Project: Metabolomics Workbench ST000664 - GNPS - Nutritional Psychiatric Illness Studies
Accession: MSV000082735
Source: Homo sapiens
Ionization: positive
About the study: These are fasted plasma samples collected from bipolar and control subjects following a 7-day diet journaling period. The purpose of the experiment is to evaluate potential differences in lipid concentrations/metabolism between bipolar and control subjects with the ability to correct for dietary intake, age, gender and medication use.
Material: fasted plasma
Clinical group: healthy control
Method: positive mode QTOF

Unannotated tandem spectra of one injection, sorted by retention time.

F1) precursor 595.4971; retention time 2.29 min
595.5042	12
578.5107	4
577.4911	27
577.4683	12
560.4663	27
559.4754	25
553.1957	5
542.4525	4
541.4581	8
535.3144	12
535.2017	12
535.1828	39
475.2425	14
453.1822	6
435.3353	9
405.3778	4
401.3149	14
401.1956	100
289.0698	4
279.2300	4
217.0139	4
184.0723	4

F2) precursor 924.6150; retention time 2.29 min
546.3603	4
546.3370	4
531.2717	7
412.0566	5
411.0654	3
411.0428	7
411.0260	4
394.3493	100
377.3269	63
195.1223	36

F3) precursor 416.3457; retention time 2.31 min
416.3496	84
399.3384	3
399.2867	3
399.2506	8
381.3096	2
374.2354	2
356.2614	6
356.2219	31
343.1377	8
325.1998	2
314.2112	16
313.2030	9
304.0840	4
299.1550	2
297.2832	6
297.2022	3
296.1981	100
295.1941	28
119.0859	4
100.1091	2
59.0632	71

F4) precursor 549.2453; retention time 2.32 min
532.2769	100
507.2395	2
489.2225	24
412.1831	5
398.2047	8
397.2004	3
355.2824	15
307.1212	2
293.0080	2
264.1320	5
263.1289	7
232.9826	7
134.0692	2
133.0656	6
120.0890	10
119.0859	28

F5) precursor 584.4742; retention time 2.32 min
584.4664	100
567.4551	7
567.4254	1
549.4564	3
531.4348	3
526.3868	1
526.3684	2
526.2881	1
525.3781	2
524.3047	1
513.4311	2
371.2269	30
327.2072	2
297.1340	1
277.2097	1
221.1399	1
195.0370	1
184.0754	1
177.1118	5
175.0924	1
133.0859	6
89.0618	3

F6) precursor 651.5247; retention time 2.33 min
651.5339	100
615.4823	6
615.4368	6
607.4218	25
607.3859	30
593.4854	24
591.3183	8
591.1193	8
569.2281	10
531.2534	10
395.1008	5
354.2203	3
201.0385	5
195.0288	5
185.0790	19
184.0731	100
59.0636	17

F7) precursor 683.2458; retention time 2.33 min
683.2454	81
625.3085	7
623.3602	6
553.2534	2
489.3581	5
445.0203	23
427.0101	100
324.9104	13
294.9900	5
232.9861	8
146.8708	4

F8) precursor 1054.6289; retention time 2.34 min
1054.6372	10
994.6409	3
798.4664	2
798.3826	4
798.3507	2
524.3701	100
506.3475	6
184.0716	7

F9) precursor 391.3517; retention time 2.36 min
391.3486	100
374.1349	3
373.0779	5
373.0601	3
356.2829	5
331.0551	5
331.0421	5
331.0205	3
286.8947	6
279.1653	7
197.0434	10
197.0350	21
196.0376	11
195.0350	28
177.0944	11
174.1308	5
167.0408	5
149.0234	94
135.9840	4
116.9690	10
67.0553	3
59.0630	93

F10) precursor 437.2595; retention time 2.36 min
437.2618	27
420.2955	9
402.2899	9
395.2074	12
377.1971	100
373.2301	3
357.2951	11
355.2771	7
355.2381	3
355.2131	5
339.2912	5
316.9907	2
313.2026	6
295.1935	27
265.2732	2
265.2504	7
256.9763	4
256.9645	8
247.2344	6
180.9822	3
59.0628	10

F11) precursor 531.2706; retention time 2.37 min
531.2712	100
490.2320	4
473.3414	2
472.2904	5
471.2864	2
411.2240	3
411.1928	2
411.1806	6
397.2181	1
397.1976	2
289.1486	1
279.1264	1
279.0934	3
243.0993	1
232.9813	3
217.0145	2
195.0411	3
135.0766	2
133.0658	8
119.0858	39
104.1061	2
59.0624	2

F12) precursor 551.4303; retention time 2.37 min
551.4300	49
534.4164	9
534.2906	100
491.3291	10
491.2170	29
431.1544	7
414.1852	11
413.1939	8
357.2838	19
356.2860	11
313.2061	20
310.1349	12
309.1357	8
295.1907	49
238.1664	11
237.1638	9
236.1496	7
184.0704	19
175.0583	5
133.0668	12
120.0899	13
119.0847	41

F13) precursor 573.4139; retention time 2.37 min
573.4216	35
513.3495	3
513.3128	4
513.2601	3
513.1977	6
471.1948	13
453.2130	6
453.1791	100
411.1682	6
317.1801	4
287.1554	3
256.9658	4
217.0168	4
195.0381	24

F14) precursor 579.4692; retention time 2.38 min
579.4694	100
561.4768	28
543.4740	4
535.2267	30
534.2941	4
519.2173	19
459.1909	16
459.1289	10
453.1697	4
301.2146	41
301.1915	3
301.1438	2
273.1030	5
195.0355	5
119.0849	1
59.0690	10

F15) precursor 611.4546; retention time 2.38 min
594.5012	10
594.4691	42
576.4618	68
558.4995	8
558.4590	8
551.4283	100
524.3726	35
524.3536	24
446.3636	7
417.1886	12
404.3675	7
404.3405	8
392.3660	15
356.0658	6
355.2141	13
313.2027	24
295.1970	71
280.2505	6
280.2333	16
279.2380	28
232.9760	8
195.0337	12

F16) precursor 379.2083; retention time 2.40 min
370.1677	6
319.1960	13
319.1799	6
280.0937	47
279.1036	7
279.0929	7
258.9662	17
258.9511	6
257.9641	11
256.9596	16
249.0725	15
249.0543	16
232.9803	6
232.9625	11
232.0670	11
217.0191	100
214.9536	76
196.9448	11
185.1584	11
172.9424	7
149.0241	39
100.1117	9

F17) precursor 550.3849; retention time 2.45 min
550.3795	100
533.4025	3
533.2855	97
532.3643	4
491.2875	4
490.3380	3
413.1986	7
399.2113	8
356.2779	6
309.1332	10
297.1391	3
279.1281	5
265.1377	3
264.1311	3
237.1596	20
235.1478	4
195.0308	3
184.0730	48
135.0787	3
133.0665	7
120.0867	4
119.0846	39

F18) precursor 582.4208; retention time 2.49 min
582.4219	11
524.3697	100
506.3591	8
184.0736	13
104.1076	3

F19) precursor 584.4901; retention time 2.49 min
582.6047	2
567.4481	23
554.3312	4
526.3745	99
525.3746	13
508.3658	5
371.2272	100
327.2008	5
283.1779	2
265.1656	3
221.1404	4
185.0736	3
184.0731	8
177.1118	15
133.0855	25
89.0606	13

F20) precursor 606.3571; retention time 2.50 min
548.3451	6
546.3754	40
546.3472	100
546.3218	5
487.2808	57
487.2636	15
412.3944	11
412.3023	22
412.2827	6
412.0652	24
412.0471	18
412.0288	19
411.0587	32
341.3011	13
323.2140	15
321.1974	7
221.0238	8
218.0238	56
217.0148	65
195.0429	6
195.0317	6
104.1078	27

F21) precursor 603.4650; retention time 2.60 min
603.4619	63
543.2440	4
339.2198	11
321.2090	100

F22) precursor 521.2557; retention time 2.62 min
521.2626	78
504.4177	3
503.4190	3
503.3991	5
485.4015	9
467.3790	3
461.2664	3
461.2489	3
461.1703	8
460.2227	4
403.2054	15
391.3478	4
372.9989	4
327.2282	51
321.2050	7
279.2304	4
239.0002	100
217.0192	35
195.0358	13
116.9707	4
59.0628	13

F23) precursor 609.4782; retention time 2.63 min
592.4656	12
574.4774	4
574.4283	11
556.4277	5
551.4287	6
551.3813	17
551.3700	2
549.2303	2
549.1965	11
549.1146	5
531.2742	2
489.3350	4
489.3151	10
420.3552	3
415.2086	100
414.3242	4
354.2600	4
327.2517	5
327.2298	55
195.0367	12
185.0744	4
184.0743	7

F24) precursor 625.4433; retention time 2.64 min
625.4380	100
590.4722	5
590.4070	5
589.3633	7
565.2543	15
565.2325	3
565.1922	7
563.3336	7
545.3970	3
519.1713	3
505.3104	5
505.2422	11
503.1791	3
503.1568	7
431.2825	6
431.1972	9
431.1020	11
343.2095	3
237.0803	32
195.0365	22
184.0750	4
59.0640	10

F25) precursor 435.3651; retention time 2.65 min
417.3870	8
417.3286	17
417.2904	4
400.3694	14
375.2398	4
375.0217	16
375.0019	29
353.2697	83
353.2569	17
336.1809	15
314.9834	93
253.0820	6
239.1714	6
239.1484	100
237.0976	9
195.1261	9
195.0398	35
177.1140	5
133.0856	29
131.0887	7
104.9910	10
89.0619	13

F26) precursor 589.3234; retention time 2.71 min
589.3198	100
587.4393	2
531.2731	1
437.1815	1
395.0677	5
201.0424	2
119.0862	1
59.0623	12

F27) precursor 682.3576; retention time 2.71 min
682.3586	100
680.1666	1
665.4587	1
637.3336	2
637.3016	14
581.2398	12
525.1805	4
393.0867	1
323.1743	1

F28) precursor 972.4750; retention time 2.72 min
972.4778	14
654.3290	27
638.3057	6
637.3016	100
581.2405	17
525.1776	3

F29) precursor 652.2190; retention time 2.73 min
635.3241	19
635.2911	100
581.2463	6
382.2481	3
322.2162	3
184.0726	17
166.0629	3

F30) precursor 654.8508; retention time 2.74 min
638.3068	80
637.3014	100
582.2448	31
581.2408	70
526.1829	8
525.1788	22
469.1159	5
393.0858	8
337.0238	8

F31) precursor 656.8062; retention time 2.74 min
656.8090	5
654.3284	4
640.3115	28
639.3105	100
638.3057	6
637.3031	31
584.2491	10
583.2472	46
582.2456	13
581.2428	13
527.1847	12
526.1833	5
525.1804	4
393.0848	2
338.0292	2
337.0214	3

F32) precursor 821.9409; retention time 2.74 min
660.3035	4
660.2715	2
659.2844	100
656.8077	15
654.3325	15
638.3121	3
637.3038	87
581.2388	17

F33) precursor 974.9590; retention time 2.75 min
974.9553	37
966.4365	3
660.2790	3
659.2830	83
656.3370	2
655.3339	3
654.3286	16
640.3101	5
639.3098	9
638.3066	14
637.3014	100
582.2401	2
581.2401	18
525.1813	2

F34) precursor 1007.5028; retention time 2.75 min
1007.4878	9
724.3719	100
695.3474	4
677.4933	6
677.3971	5
677.2602	41
676.2560	16
675.2438	5
659.2988	13
659.2614	9
654.3533	12
654.3208	16
638.3062	8
637.2977	89
637.2533	6
619.4751	7
581.2444	17
371.2979	3
370.2962	14
369.2997	20
354.3314	8
88.0772	5

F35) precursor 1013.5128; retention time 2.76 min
1013.5157	19
974.9313	5
737.4034	4
736.4058	86
695.3401	2
654.3312	16
637.3017	100
581.2383	15
376.3171	4
100.1127	3

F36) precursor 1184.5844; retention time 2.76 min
1184.5986	45
854.3252	8
853.3222	3
659.2866	2
654.3226	2
637.3071	10
548.3022	9
531.2711	100
397.1947	4
119.0859	2

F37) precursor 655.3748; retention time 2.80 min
638.3048	100
637.3013	4
582.2438	41
581.2403	10
526.1819	11
525.1775	4
394.0887	2
393.0860	3
337.0234	3

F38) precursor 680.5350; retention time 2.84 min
680.5275	10
663.4468	50
607.3958	9
551.3300	10
515.8909	11
515.3949	90
495.2642	8
387.2397	6
350.7632	10
350.3164	22
350.2588	100
349.3142	36
348.3096	30
333.2886	42
332.2869	83
331.2840	50
315.2781	29
314.2769	47
313.2748	41
295.1981	6
240.2400	6
239.2368	11

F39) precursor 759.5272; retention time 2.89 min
759.5270	93
699.5057	39
625.4697	11
607.4532	8
461.2643	2
429.2515	100
387.2419	7
371.0533	4
369.2251	12
313.2059	5
295.1924	25
184.0722	5

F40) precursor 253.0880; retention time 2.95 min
253.0893	12
195.0362	100
152.9896	2
134.9781	6
116.9685	67
114.9527	2
88.9374	2
59.0632	39

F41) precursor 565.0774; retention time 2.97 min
565.0818	10
371.0533	100
353.0427	3
329.0060	12
310.9964	5
268.9475	3
195.0363	26
116.9681	4

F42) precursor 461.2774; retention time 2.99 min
461.2788	13
443.3449	13
425.3538	6
401.2610	36
401.2514	21
379.2775	100
378.9423	9
195.0403	8
165.0918	12
139.0763	7
104.9964	3

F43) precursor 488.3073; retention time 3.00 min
445.3036	14
445.2707	100
445.2493	9
429.2411	10
371.0441	3
233.9914	8
195.0377	7
176.9936	9

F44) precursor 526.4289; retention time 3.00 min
526.4243	100
509.4009	9
509.3897	8
327.2299	3
327.2036	58
239.1457	3
195.0338	6
185.0893	1
184.0763	2
184.0673	4
177.1194	2
177.1044	7
133.0857	17
89.0601	7

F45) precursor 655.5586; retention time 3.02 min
655.5573	13
638.3055	100
582.2414	42
581.2429	5
526.1835	8
525.1768	2

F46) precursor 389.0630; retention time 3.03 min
389.0649	10
371.0542	24
329.0103	2
195.0357	100
134.9781	4
116.9682	27

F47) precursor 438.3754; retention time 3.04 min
421.3664	15
421.3445	38
403.3446	32
402.3277	9
379.2834	11
315.9839	8
261.1472	3
256.9676	9
239.1458	100
195.0354	7
177.1206	4
177.1110	4
143.1008	4
133.0839	26
131.0796	9
89.0612	29
59.0660	7

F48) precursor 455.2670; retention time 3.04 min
455.2692	44
397.3110	4
395.2733	4
395.2368	25
339.2196	14
335.2218	4
335.0358	6
321.2116	100
261.1087	7
232.9834	5

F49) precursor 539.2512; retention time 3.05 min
539.2563	100
522.4440	9
522.4109	12
483.1858	2
479.2520	17
479.2038	8
436.9307	6
418.9104	8
374.3193	2
350.2998	4
347.3069	2
231.0765	6
175.0205	9
159.0990	4
159.0805	21
131.0926	4
107.0526	7
87.0459	2
77.0386	2

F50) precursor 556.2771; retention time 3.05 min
556.2822	8
539.2552	100
539.1488	4
521.1448	6
483.2019	7
483.1821	5
373.0981	42
372.1108	8
372.0885	5
371.2305	6
371.1007	14
357.0671	34
356.0803	4
355.0732	13
283.0529	8
281.0466	7
231.0792	10
225.0505	5
223.0605	13
207.0299	5
175.0140	5
159.0806	21

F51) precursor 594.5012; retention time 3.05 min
594.5021	22
577.5131	8
577.4774	68
559.5146	2
559.4727	100
559.4259	2
541.4947	4
541.4578	15
523.4498	11
513.4634	7
463.3934	3
447.3348	5
441.3789	5
417.3687	4
405.3658	12
403.3262	5
391.3706	7
391.3513	4
389.3556	2
307.2520	2
279.2238	3
195.0394	3

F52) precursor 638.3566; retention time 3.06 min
638.3610	43
582.2861	3
582.2653	22
582.2375	30
582.2221	10
581.2377	8
540.3630	6
539.2498	5
539.2285	9
526.1853	16
526.1616	3
444.3960	6
444.3727	4
442.1457	6
393.0799	5
337.0382	12
253.0881	100
195.0359	60
116.9714	3
100.1145	8
59.0634	9

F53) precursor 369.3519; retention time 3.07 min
369.3471	100
351.3162	21
295.2011	16
248.9791	4
243.2073	4
229.1928	54
193.0211	10
164.0514	9
147.1167	14
59.0629	12

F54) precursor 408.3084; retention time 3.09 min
408.3069	72
406.2911	21
362.3025	22
266.1706	37
250.1768	100
249.1714	3
248.1610	5
236.1604	4
222.1821	5
221.1741	62
220.1663	6
206.1504	9
192.1329	6
178.1197	7
164.1040	6
150.0881	6
136.0724	3
94.0265	6
81.0195	13

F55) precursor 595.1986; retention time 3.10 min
595.1924	63
578.4822	74
578.2383	14
577.4609	17
560.5035	8
560.4699	100
542.4575	21
535.2797	5
535.2255	5
535.1857	9
524.4512	7
421.1947	6
414.9462	16
406.3843	8
401.1901	51
401.1730	8
397.0345	4
281.2503	4
280.2370	10
279.2251	5
263.2361	3
59.0612	23

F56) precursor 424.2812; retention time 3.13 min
424.2836	100
422.2763	11
422.2586	5
407.3310	18
310.1594	2
266.1531	16
252.1407	3
239.1458	13
237.1500	47
230.2482	2
222.1203	3
149.0236	9
133.0881	5
96.9950	5
89.0617	2
71.0916	1

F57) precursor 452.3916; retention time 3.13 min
452.3906	100
435.3914	18
435.3636	32
417.3353	28
239.1494	93
195.1266	19
133.0852	25
89.0593	14
59.0641	4

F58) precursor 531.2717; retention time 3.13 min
531.2725	100
411.1801	3
397.2223	1
397.1981	9
307.1113	3
279.1277	2
277.1118	1
263.1278	14
261.1083	1
243.1017	3
235.1470	2
199.1153	1
157.0975	1
133.0650	9
119.0859	49
117.0685	2
111.0418	1
91.0543	2
69.0380	1

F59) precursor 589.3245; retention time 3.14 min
589.3253	100
587.4037	1
553.2233	2
531.3134	1
531.2736	1
529.2302	1
395.0740	12
201.0453	4
195.0389	3
59.0628	28

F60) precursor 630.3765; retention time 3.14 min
630.3763	100
531.2723	63
518.9977	2
411.1737	3
397.2016	8
307.1273	2
263.1270	8
235.1557	1
135.0849	2
133.0652	2
119.0851	12
100.1123	18
83.0882	3

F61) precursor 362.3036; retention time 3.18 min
362.3001	28
345.3292	4
345.3009	34
345.1700	2
327.2895	100
327.2394	2
283.2660	14
271.2575	5
253.2511	19
241.9887	4
127.0387	2
97.0996	4
95.0884	6
86.0339	2
83.0871	2
69.0735	2
57.0739	3

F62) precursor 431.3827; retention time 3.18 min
371.2586	2
321.2185	6
244.1886	5
237.0825	100
228.2148	2
195.0369	74
173.1369	2
165.0958	6
134.9736	2
116.9671	15

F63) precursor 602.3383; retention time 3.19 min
540.1780	18
482.2033	30
408.3266	36
408.3063	100
362.2974	7
266.1716	50
250.1758	89
222.1947	9
221.1734	64
220.1671	3
217.0185	84
81.0225	10
59.0630	3
